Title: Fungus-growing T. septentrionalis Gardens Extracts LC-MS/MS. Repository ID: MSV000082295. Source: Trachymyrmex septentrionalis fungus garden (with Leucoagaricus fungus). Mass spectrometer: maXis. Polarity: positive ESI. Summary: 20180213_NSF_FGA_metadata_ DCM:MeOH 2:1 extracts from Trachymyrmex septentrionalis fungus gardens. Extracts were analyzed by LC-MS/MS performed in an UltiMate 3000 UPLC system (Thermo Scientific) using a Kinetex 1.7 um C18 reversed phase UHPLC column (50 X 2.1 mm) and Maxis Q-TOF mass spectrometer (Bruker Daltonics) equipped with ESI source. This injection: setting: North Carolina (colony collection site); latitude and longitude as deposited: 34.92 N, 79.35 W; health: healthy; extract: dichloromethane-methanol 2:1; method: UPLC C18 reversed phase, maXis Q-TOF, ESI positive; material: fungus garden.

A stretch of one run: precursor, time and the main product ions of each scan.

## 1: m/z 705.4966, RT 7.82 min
M [10-30%]: 110.1030	425.3272 | S [30-70%]: 109.0985	580.3555	702.4914	703.4377 | VS [above 70% of base peak]: 327.0742	453.2155	579.3599	705.5032

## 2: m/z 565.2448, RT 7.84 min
W [below 10%]: 420.2324	459.2510	477.2729	522.2584	537.2833 | M [10-30%]: 503.2414	504.2525	537.2448 | S [30-70%]: 521.2518 | VS [above 70% of base peak]: 565.2421

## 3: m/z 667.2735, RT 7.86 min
S [30-70%]: 517.2155	575.2140	594.2366	607.2496	608.2543	622.0231	667.2710 | VS [above 70% of base peak]: 549.2454	593.2329	635.2448

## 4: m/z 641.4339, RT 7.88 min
W [below 10%]: 95.0459	117.0868	175.1313	331.2077	423.2851	463.2601	471.3045	563.3789 | M [10-30%]: 639.2742 | VS [above 70% of base peak]: 641.4318

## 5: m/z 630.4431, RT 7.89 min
M [10-30%]: 331.2004	429.2932	460.2921	505.3294	561.3546	621.4113 | S [30-70%]: 371.1583	447.2951	563.3754 | VS [above 70% of base peak]: 389.2484

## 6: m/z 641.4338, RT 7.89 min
W [below 10%]: 392.3198	535.2658	536.2810	552.2584	579.2452	580.2613	607.2539	638.3030 | S [30-70%]: 639.2781 | VS [above 70% of base peak]: 641.4323

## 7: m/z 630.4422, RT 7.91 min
S [30-70%]: 175.1319	308.1496	390.2465	545.3621	621.3992 | VS [above 70% of base peak]: 117.0894	331.2089	372.1459	389.2555	505.3553

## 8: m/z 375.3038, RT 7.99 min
M [10-30%]: 157.0987	195.1151	210.1407	223.1443 | S [30-70%]: 209.1315	235.1475	249.1645	250.1685	251.1777 | VS [above 70% of base peak]: 375.3008

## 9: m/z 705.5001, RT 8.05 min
M [10-30%]: 161.0955	184.0744	328.0810	454.2188	703.4435 | S [30-70%]: 327.0744	579.3643	580.3687 | VS [above 70% of base peak]: 453.2205	705.4977

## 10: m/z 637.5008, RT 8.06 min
W [below 10%]: 134.1043	211.0839	340.2543	522.3216	535.2692	552.2647	621.2740	635.3724 | M [10-30%]: 339.2516 | VS [above 70% of base peak]: 637.4991

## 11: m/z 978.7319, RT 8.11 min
W [below 10%]: 96.0424	107.0858	115.0728	123.1128	134.0714	555.2438	976.5369 | M [10-30%]: 133.0678	230.0362 | VS [above 70% of base peak]: 132.0659

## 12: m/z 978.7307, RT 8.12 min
W [below 10%]: 96.0432	105.0715	315.1778	333.1649	555.2418	663.3970	976.5597 | M [10-30%]: 133.0703	230.0398 | VS [above 70% of base peak]: 132.0639
